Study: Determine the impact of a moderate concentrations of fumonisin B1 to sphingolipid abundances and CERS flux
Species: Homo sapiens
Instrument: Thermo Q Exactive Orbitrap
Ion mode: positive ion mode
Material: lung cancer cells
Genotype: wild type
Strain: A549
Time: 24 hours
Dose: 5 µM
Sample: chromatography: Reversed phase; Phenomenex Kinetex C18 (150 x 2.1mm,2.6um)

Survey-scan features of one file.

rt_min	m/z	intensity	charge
11.11	1669.132	3.4e5	-
11.11	760.201	3.2e5	-
11.11	1690.112	3.0e5	1
11.11	927.821	2.8e5	-
11.11	814.603	2.4e5	-
11.11	897.547	2.1e5	-
11.11	756.291	2.1e5	-
11.11	1593.098	1.8e5	1
11.12	715.575	1.1e6	1
11.12	826.559	5.7e5	1
11.12	953.836	3.3e5	-
11.12	1729.127	3.0e5	-
11.12	760.265	2.7e5	-
11.12	1666.108	2.6e5	1
11.12	1694.135	2.4e5	-
11.12	559.494	2.4e5	-
11.12	593.541	2.3e5	-
11.12	1583.105	2.2e5	-
11.12	666.618	2.2e5	-
11.12	672.540	1.8e5	-
11.12	784.510	1.8e5	-
11.12	1817.161	1.7e5	-
11.12	610.184	1.7e5	-
11.13	690.498	3.1e5	-
11.13	923.291	2.8e5	-
11.13	620.465	1.8e5	-
11.14	688.491	9.6e5	-
11.14	571.472	1.9e5	-
11.14	760.301	1.8e5	-
11.14	1644.122	1.7e5	-
11.15	793.559	1.8e6	1
11.15	913.580	1.7e6	1
11.15	776.297	1.6e6	1
11.15	935.562	1.3e6	1
11.15	855.572	1.2e6	-
11.15	803.557	1.1e6	-
11.15	724.320	9.5e5	1
11.15	750.564	4.9e5	-
11.15	758.286	4.4e5	-
11.15	973.806	3.5e5	-
11.15	821.565	3.3e5	-
11.15	547.472	3.3e5	-
11.15	1572.119	2.9e5	-
11.15	741.347	2.5e5	-
11.15	547.403	2.0e5	-
11.15	1208.798	1.8e5	-
11.15	776.543	1.7e6	1
11.15	923.638	1.6e6	1
11.15	564.429	9.2e5	1
11.15	801.536	6.5e5	-
11.15	826.536	6.1e5	-
11.15	813.534	4.6e5	-
11.15	813.575	3.3e5	-
11.15	798.526	2.8e5	-
11.15	891.301	2.7e5	-
11.15	355.284	2.1e5	-
11.15	700.234	2.0e5	-
11.15	368.425	1.7e5	-
11.15	748.542	1.5e5	-
11.16	741.523	7.0e5	-
11.16	838.559	6.5e5	-
11.16	516.426	5.6e5	-
11.16	874.274	4.5e5	-
11.16	503.431	3.5e5	-
11.16	734.550	1.7e5	-
11.17	830.553	4.0e5	-
11.17	642.553	3.9e5	-
11.17	589.556	2.9e5	-
11.17	788.296	2.8e5	-
11.17	757.330	2.2e5	-
11.17	563.540	2.0e5	-
11.18	762.507	9.3e5	1
11.18	691.575	7.6e5	1
11.18	595.560	5.8e5	-
11.18	1481.920	3.5e5	-
11.18	1464.894	3.4e5	1
11.18	827.539	2.8e5	-
11.18	1570.101	2.1e5	-
11.19	768.579	1.5e6	1
11.19	790.563	1.5e6	-
11.19	746.554	1.1e6	1
11.19	853.572	4.3e5	-
11.19	791.307	3.3e5	-
11.19	914.612	1.9e5	-
11.19	923.562	1.8e5	-
11.19	902.580	1.5e5	-
11.20	764.293	6.4e5	1
11.20	894.607	3.5e5	-
11.20	1483.928	3.0e5	-
11.20	873.774	2.6e5	-
11.20	689.531	2.6e5	-
11.21	734.569	7.5e5	1
11.21	721.548	6.7e5	-
11.21	764.513	4.8e5	-
11.21	1503.119	3.7e5	-
11.22	617.550	7.0e5	-
11.22	1471.148	6.3e5	1
11.22	879.572	5.7e5	-
11.22	1614.129	5.4e5	1
11.22	676.491	2.6e5	-
